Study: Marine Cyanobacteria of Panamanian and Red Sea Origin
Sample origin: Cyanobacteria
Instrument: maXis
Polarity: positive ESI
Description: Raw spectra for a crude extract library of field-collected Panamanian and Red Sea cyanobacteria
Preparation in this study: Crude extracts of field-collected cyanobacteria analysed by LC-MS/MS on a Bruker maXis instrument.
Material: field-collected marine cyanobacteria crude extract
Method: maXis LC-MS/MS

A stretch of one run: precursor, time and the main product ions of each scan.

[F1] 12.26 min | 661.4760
ms2 <- data.frame(mz = c(376.206, 658.464, 659.467, 158.117, 172.132, 190.142, 377.209, 140.107, 358.196, 141.109, 149.096, 657.464, 394.218, 378.219, 123.081, 375.209, 359.196, 659.616, 395.221, 95.084, 374.209, 393.224, 214.143, 375.264, 349.198, 191.145, 98.060, 121.098),
  int = c(1.000, 0.998, 0.549, 0.547, 0.401, 0.392, 0.346, 0.313, 0.313, 0.191, 0.176, 0.167, 0.163, 0.152, 0.140, 0.137, 0.128, 0.125, 0.124, 0.121, 0.119, 0.119, 0.111, 0.110, 0.103, 0.100, 0.098, 0.097))

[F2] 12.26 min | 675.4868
ms2 <- data.frame(mz = c(396.191, 397.193, 398.188, 673.495, 378.180, 604.410, 672.491, 672.507, 672.472, 322.155, 672.418, 320.147),
  int = c(1.000, 0.171, 0.166, 0.052, 0.049, 0.045, 0.045, 0.041, 0.039, 0.037, 0.036, 0.033))

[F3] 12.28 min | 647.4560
ms2 <- data.frame(mz = c(647.452, 140.106, 644.406, 645.417, 645.457, 536.327, 535.324, 423.195, 645.591, 342.186, 426.196, 644.589, 123.081, 507.307, 289.252, 344.176, 396.204, 360.198, 367.211, 293.056, 118.127, 372.296, 121.102, 481.253, 122.095, 202.077, 259.239, 366.151),
  int = c(1.000, 0.378, 0.286, 0.275, 0.262, 0.158, 0.145, 0.139, 0.116, 0.114, 0.085, 0.074, 0.073, 0.073, 0.071, 0.068, 0.061, 0.058, 0.058, 0.056, 0.055, 0.050, 0.047, 0.045, 0.044, 0.043, 0.043, 0.043))

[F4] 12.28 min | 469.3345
ms2 <- data.frame(mz = c(469.330, 220.100, 410.402, 169.090, 467.347, 360.223, 467.242),
  int = c(1.000, 0.065, 0.061, 0.059, 0.044, 0.040, 0.036))

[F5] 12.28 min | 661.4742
ms2 <- data.frame(mz = c(661.467, 658.464, 659.465, 349.196, 376.209, 392.216, 158.117, 140.106, 358.194, 393.222, 190.143, 374.206, 172.135, 377.208, 657.474, 357.198, 375.212, 215.141, 405.228, 406.240, 149.106, 350.202, 657.442, 378.215, 214.168, 231.176, 574.368, 260.262),
  int = c(1.000, 0.218, 0.203, 0.183, 0.179, 0.156, 0.139, 0.118, 0.105, 0.101, 0.094, 0.092, 0.086, 0.072, 0.071, 0.063, 0.060, 0.056, 0.050, 0.050, 0.045, 0.045, 0.045, 0.042, 0.041, 0.041, 0.041, 0.040))

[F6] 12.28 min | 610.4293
ms2 <- data.frame(mz = c(140.107, 502.314, 610.431, 390.188, 342.187, 350.199, 360.193, 276.118, 362.188, 204.135, 107.085, 121.100, 324.214, 141.106, 607.413, 372.169, 608.461, 306.206, 503.325, 158.118, 590.450, 250.156, 291.163, 161.080, 252.246, 297.176, 82.916, 93.072),
  int = c(1.000, 0.301, 0.186, 0.144, 0.123, 0.115, 0.108, 0.105, 0.084, 0.080, 0.077, 0.067, 0.067, 0.066, 0.065, 0.062, 0.060, 0.059, 0.059, 0.055, 0.053, 0.052, 0.050, 0.049, 0.048, 0.048, 0.046, 0.046))

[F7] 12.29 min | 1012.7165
ms2 <- data.frame(mz = c(1012.708, 535.292, 536.303, 739.359, 737.373, 537.281, 740.369, 738.364, 406.184, 367.143, 378.196, 469.325, 349.131, 446.173, 586.399, 458.137, 404.181, 249.019, 366.130, 741.367, 842.583, 1010.737, 303.122, 952.702, 355.194, 398.180, 146.117, 569.366),
  int = c(1.000, 0.404, 0.270, 0.259, 0.233, 0.224, 0.216, 0.186, 0.171, 0.144, 0.113, 0.110, 0.104, 0.104, 0.096, 0.092, 0.090, 0.089, 0.089, 0.087, 0.085, 0.084, 0.082, 0.082, 0.081, 0.079, 0.076, 0.075))

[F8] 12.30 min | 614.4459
ms2 <- data.frame(mz = c(614.439, 140.108, 502.316, 390.189, 503.316, 611.429, 123.081, 612.425, 446.256, 611.508, 141.112, 121.100, 391.197, 149.133, 158.120, 185.103, 161.129, 177.090, 343.188, 537.212, 165.163, 239.176, 269.226, 539.189, 135.119, 122.104, 357.306, 142.112),
  int = c(1.000, 0.537, 0.291, 0.165, 0.128, 0.079, 0.062, 0.044, 0.042, 0.041, 0.040, 0.038, 0.038, 0.031, 0.031, 0.030, 0.029, 0.029, 0.028, 0.028, 0.027, 0.027, 0.027, 0.027, 0.026, 0.025, 0.025, 0.024))

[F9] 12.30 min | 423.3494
ms2 <- data.frame(mz = c(423.345, 421.205, 59.055, 115.934, 255.049),
  int = c(1.000, 0.118, 0.036, 0.034, 0.033))

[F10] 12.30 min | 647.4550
ms2 <- data.frame(mz = c(647.450, 140.106, 535.326, 644.429, 259.245, 645.493, 645.580, 644.475, 405.183, 536.325, 360.185, 372.294, 374.205, 517.317, 336.206, 396.201, 225.146, 376.214, 481.271, 293.067, 217.193, 625.525, 141.105, 342.187, 610.488, 194.112, 143.086, 561.407),
  int = c(1.000, 0.199, 0.196, 0.173, 0.153, 0.136, 0.110, 0.102, 0.082, 0.075, 0.064, 0.064, 0.062, 0.061, 0.057, 0.057, 0.053, 0.053, 0.053, 0.052, 0.047, 0.046, 0.045, 0.045, 0.045, 0.043, 0.041, 0.041))

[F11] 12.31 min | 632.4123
ms2 <- data.frame(mz = c(632.407, 629.564, 630.450, 629.466, 630.346, 630.553, 630.495, 154.126, 323.298, 366.159, 138.136, 569.954, 591.491, 135.114, 364.167, 535.490, 140.108, 194.123, 365.170, 199.129, 279.233, 162.113, 613.499, 162.089, 335.236, 227.120, 353.352),
  int = c(1.000, 0.140, 0.118, 0.102, 0.088, 0.084, 0.075, 0.072, 0.071, 0.069, 0.062, 0.060, 0.059, 0.058, 0.058, 0.058, 0.056, 0.051, 0.050, 0.047, 0.047, 0.044, 0.044, 0.043, 0.043, 0.042, 0.041))

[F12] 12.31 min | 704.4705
ms2 <- data.frame(mz = c(704.465, 396.190, 701.513, 702.518, 700.470, 590.399, 397.198, 658.466, 666.567, 374.208, 364.179, 656.462, 314.171, 398.190, 702.667, 447.292, 702.416, 371.224, 646.439, 335.175, 119.145, 267.132, 489.297, 208.109, 630.440, 276.215, 355.174, 610.426),
  int = c(1.000, 0.420, 0.295, 0.185, 0.122, 0.094, 0.091, 0.087, 0.075, 0.074, 0.071, 0.071, 0.069, 0.067, 0.067, 0.066, 0.066, 0.064, 0.064, 0.059, 0.057, 0.057, 0.057, 0.056, 0.056, 0.055, 0.055, 0.055))

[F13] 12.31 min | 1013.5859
ms2 <- data.frame(mz = c(1013.580, 535.289, 737.365, 739.365, 537.290, 396.190, 536.301, 538.308, 367.130, 741.365, 738.370, 285.110, 957.670, 447.184, 900.581, 903.601, 337.334, 423.331, 428.167, 615.449, 739.462, 740.360, 547.448, 123.091, 275.125, 350.126, 349.128, 1011.668),
  int = c(1.000, 0.550, 0.229, 0.146, 0.132, 0.114, 0.107, 0.096, 0.094, 0.080, 0.072, 0.071, 0.070, 0.064, 0.061, 0.059, 0.056, 0.056, 0.055, 0.051, 0.051, 0.051, 0.049, 0.048, 0.048, 0.048, 0.047, 0.047))

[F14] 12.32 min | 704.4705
ms2 <- data.frame(mz = c(704.465, 396.189, 398.186, 701.509, 702.502, 397.192, 257.128, 236.129, 451.195, 322.161, 345.148, 135.137, 224.119, 701.653, 304.271, 460.311, 293.145, 320.148, 376.197, 146.116, 209.132, 329.196, 702.630),
  int = c(1.000, 0.503, 0.411, 0.295, 0.282, 0.176, 0.142, 0.115, 0.096, 0.091, 0.091, 0.089, 0.089, 0.084, 0.081, 0.065, 0.064, 0.062, 0.062, 0.057, 0.057, 0.057, 0.055))

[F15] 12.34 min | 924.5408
ms2 <- data.frame(mz = c(625.222, 921.529, 922.533, 626.222, 922.005, 627.222, 924.531, 643.234, 565.202, 923.012, 644.233, 920.653, 583.213, 628.227, 921.646, 904.515, 551.196, 645.241, 903.521, 593.195, 567.197, 584.217, 585.215, 595.198, 642.228, 549.212, 906.508, 921.702),
  int = c(1.000, 0.569, 0.439, 0.413, 0.365, 0.345, 0.320, 0.230, 0.218, 0.191, 0.188, 0.187, 0.178, 0.168, 0.158, 0.135, 0.132, 0.119, 0.117, 0.101, 0.099, 0.095, 0.095, 0.095, 0.077, 0.072, 0.072, 0.071))

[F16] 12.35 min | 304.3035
ms2 <- data.frame(mz = c(304.300, 212.236, 213.236, 91.054, 271.767, 295.345, 286.980, 264.059),
  int = c(1.000, 0.337, 0.157, 0.122, 0.101, 0.093, 0.082, 0.079))

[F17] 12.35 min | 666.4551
ms2 <- data.frame(mz = c(666.447, 396.192, 392.220, 664.486, 397.196, 664.546, 410.206, 663.542, 663.473, 662.508, 410.310, 508.365, 140.108, 664.601, 394.222, 398.192, 190.136, 505.327, 202.122, 608.581, 180.100, 287.191, 395.218, 238.119, 182.155, 158.121, 663.379, 197.080),
  int = c(1.000, 0.466, 0.237, 0.164, 0.162, 0.128, 0.123, 0.110, 0.108, 0.099, 0.094, 0.094, 0.093, 0.092, 0.085, 0.085, 0.080, 0.079, 0.074, 0.072, 0.068, 0.068, 0.068, 0.062, 0.059, 0.057, 0.056, 0.054))

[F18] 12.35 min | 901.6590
ms2 <- data.frame(mz = c(469.330, 455.314, 470.333, 591.266, 898.619, 364.200, 456.325, 608.254, 471.330, 593.263, 607.256, 899.592, 899.548, 420.247, 626.267, 899.673, 339.103, 401.415, 592.266, 609.268, 623.286, 631.294, 96.046, 189.004, 464.399, 897.677, 472.337, 624.280),
  int = c(1.000, 0.590, 0.271, 0.130, 0.129, 0.106, 0.106, 0.096, 0.095, 0.090, 0.090, 0.086, 0.083, 0.078, 0.078, 0.077, 0.073, 0.072, 0.070, 0.070, 0.069, 0.069, 0.067, 0.067, 0.067, 0.065, 0.064, 0.061))

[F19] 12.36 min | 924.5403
ms2 <- data.frame(mz = c(625.219, 921.528, 626.228, 922.533, 627.216, 922.010, 643.231, 924.533, 593.198, 904.514, 645.233, 565.198, 628.218, 644.238, 920.643, 921.661, 923.013, 583.205, 594.195, 646.230, 922.650, 595.193, 642.233, 607.253, 566.201, 629.225, 903.521, 905.524),
  int = c(1.000, 0.715, 0.667, 0.370, 0.349, 0.323, 0.310, 0.271, 0.216, 0.200, 0.183, 0.174, 0.168, 0.164, 0.159, 0.158, 0.152, 0.132, 0.124, 0.110, 0.108, 0.096, 0.095, 0.088, 0.085, 0.081, 0.081, 0.080))

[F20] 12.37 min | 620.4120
ms2 <- data.frame(mz = c(620.406, 617.466, 617.431, 617.562, 140.109, 162.091, 618.425, 617.518, 364.168, 363.210, 618.584, 191.176, 340.362, 399.239, 618.477, 583.468, 167.072, 618.519, 142.100, 507.287, 339.101, 533.527, 109.106, 194.133, 366.167, 481.305, 481.714, 133.097),
  int = c(1.000, 0.134, 0.090, 0.088, 0.082, 0.079, 0.070, 0.067, 0.065, 0.047, 0.040, 0.038, 0.038, 0.035, 0.035, 0.034, 0.033, 0.033, 0.030, 0.030, 0.030, 0.030, 0.029, 0.029, 0.029, 0.029, 0.029, 0.028))

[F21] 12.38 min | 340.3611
ms2 <- data.frame(mz = c(340.357, 214.212, 100.075, 322.314, 338.340, 172.168, 256.267),
  int = c(1.000, 0.037, 0.035, 0.029, 0.026, 0.026, 0.025))

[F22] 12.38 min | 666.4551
ms2 <- data.frame(mz = c(666.451, 396.194, 410.205, 664.480, 663.471, 392.225, 338.307, 399.194, 190.141, 140.105, 158.118, 313.290, 393.231, 664.534, 397.196, 664.370, 172.133, 284.295, 234.153, 652.560, 412.209, 274.193, 398.186, 195.182, 257.188, 356.192, 204.101, 242.114),
  int = c(1.000, 0.207, 0.183, 0.173, 0.170, 0.152, 0.126, 0.117, 0.116, 0.095, 0.095, 0.092, 0.086, 0.084, 0.080, 0.079, 0.074, 0.073, 0.071, 0.071, 0.066, 0.065, 0.063, 0.062, 0.062, 0.061, 0.059, 0.058))

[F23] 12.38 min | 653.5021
ms2 <- data.frame(mz = c(653.495, 651.565, 374.210, 650.506, 371.240, 297.105, 650.453, 140.108, 356.196, 549.204, 651.485, 261.069, 624.437, 399.259, 227.058, 595.245, 402.268, 231.131, 546.044, 422.358, 219.211, 372.246, 397.236, 311.299, 469.330, 244.110, 618.485, 396.189),
  int = c(1.000, 0.172, 0.170, 0.146, 0.122, 0.112, 0.112, 0.108, 0.107, 0.095, 0.095, 0.086, 0.084, 0.083, 0.079, 0.079, 0.078, 0.075, 0.075, 0.072, 0.071, 0.071, 0.070, 0.067, 0.062, 0.061, 0.061, 0.059))

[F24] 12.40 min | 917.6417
ms2 <- data.frame(mz = c(469.330, 917.634, 625.224, 470.335, 914.664, 351.107, 857.617, 626.227, 858.614, 914.599, 643.236, 627.223, 915.598, 915.671, 471.341, 642.227, 333.098, 913.579, 583.211, 259.094, 565.207, 293.104, 635.284, 745.495, 913.649, 305.106, 904.509, 593.201),
  int = c(1.000, 0.976, 0.322, 0.298, 0.158, 0.144, 0.125, 0.118, 0.109, 0.105, 0.094, 0.092, 0.091, 0.087, 0.085, 0.075, 0.073, 0.065, 0.064, 0.048, 0.045, 0.044, 0.044, 0.044, 0.043, 0.043, 0.042, 0.038))

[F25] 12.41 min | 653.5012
ms2 <- data.frame(mz = c(653.493, 651.531, 140.104, 651.561, 651.449, 651.551, 187.074, 357.198, 650.459, 227.062, 374.216, 157.114, 311.294, 403.282, 158.118, 175.154, 149.134, 161.138, 324.373, 108.053, 141.109, 125.103, 259.083, 235.121, 469.367, 469.328, 228.070, 156.107),
  int = c(1.000, 0.206, 0.170, 0.163, 0.141, 0.120, 0.107, 0.105, 0.102, 0.100, 0.080, 0.079, 0.079, 0.079, 0.077, 0.075, 0.074, 0.074, 0.074, 0.073, 0.073, 0.071, 0.071, 0.069, 0.069, 0.068, 0.066, 0.063))

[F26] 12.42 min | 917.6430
ms2 <- data.frame(mz = c(917.629, 469.329, 470.332, 625.220, 351.108, 305.100, 643.230, 626.224, 914.663, 593.199, 333.098, 858.616, 627.221, 583.203, 857.611, 471.336, 915.668, 391.287, 914.594, 806.517, 642.222, 745.489, 915.601, 352.111, 594.195, 644.230, 805.510, 575.265),
  int = c(1.000, 0.945, 0.536, 0.406, 0.256, 0.158, 0.144, 0.130, 0.123, 0.122, 0.115, 0.115, 0.100, 0.096, 0.091, 0.090, 0.087, 0.075, 0.071, 0.070, 0.069, 0.068, 0.066, 0.061, 0.056, 0.051, 0.051, 0.049))

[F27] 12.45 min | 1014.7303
ms2 <- data.frame(mz = c(1014.719, 1012.699, 349.131, 955.710, 958.687, 303.125, 952.692, 406.180, 321.141, 122.093, 350.134, 390.185, 957.662, 153.062, 149.102, 446.187, 450.265, 703.472, 840.577, 628.462, 303.185, 331.116, 419.352, 738.317, 1011.739, 400.185, 418.187, 739.363),
  int = c(1.000, 0.562, 0.295, 0.187, 0.166, 0.141, 0.139, 0.132, 0.119, 0.117, 0.113, 0.111, 0.103, 0.082, 0.081, 0.079, 0.079, 0.079, 0.079, 0.078, 0.075, 0.075, 0.075, 0.075, 0.075, 0.067, 0.067, 0.066))

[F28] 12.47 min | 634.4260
ms2 <- data.frame(mz = c(634.423, 632.450, 378.181, 632.412, 356.199, 631.461, 123.080, 140.109, 364.165, 357.199, 358.198, 380.181, 109.101, 311.292, 162.089, 513.407, 436.371, 153.080, 379.184, 172.135, 381.172, 632.582, 187.103, 149.063, 185.012, 434.427, 156.094, 141.110),
  int = c(1.000, 0.505, 0.318, 0.282, 0.238, 0.219, 0.214, 0.161, 0.134, 0.133, 0.093, 0.092, 0.083, 0.080, 0.078, 0.076, 0.073, 0.067, 0.061, 0.060, 0.059, 0.056, 0.054, 0.053, 0.052, 0.050, 0.048, 0.045))

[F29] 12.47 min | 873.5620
ms2 <- data.frame(mz = c(873.556, 595.255, 535.231, 596.256, 594.251, 536.240, 871.577, 639.278, 197.084, 869.660, 869.731, 597.258, 871.635, 273.152, 567.244, 155.101, 392.212, 537.241, 726.467, 449.258, 871.742, 427.224, 562.225, 592.267, 595.368, 869.548, 503.247, 624.280),
  int = c(1.000, 0.905, 0.616, 0.335, 0.290, 0.247, 0.241, 0.100, 0.099, 0.099, 0.093, 0.089, 0.089, 0.081, 0.076, 0.075, 0.072, 0.072, 0.072, 0.070, 0.068, 0.066, 0.066, 0.065, 0.062, 0.055, 0.053, 0.053))

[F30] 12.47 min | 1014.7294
ms2 <- data.frame(mz = c(1014.720, 1012.701, 349.127, 535.290, 954.691, 737.373, 406.186, 246.183, 446.186, 356.189, 952.678, 282.155, 958.669, 845.536, 538.285, 1011.650, 356.237, 957.664, 123.084, 739.391, 140.109, 388.171, 572.445, 740.365, 331.120, 149.094, 428.163, 367.139),
  int = c(1.000, 0.739, 0.314, 0.180, 0.178, 0.138, 0.134, 0.125, 0.125, 0.120, 0.120, 0.112, 0.110, 0.102, 0.101, 0.100, 0.099, 0.099, 0.096, 0.095, 0.090, 0.087, 0.087, 0.087, 0.086, 0.084, 0.084, 0.081))
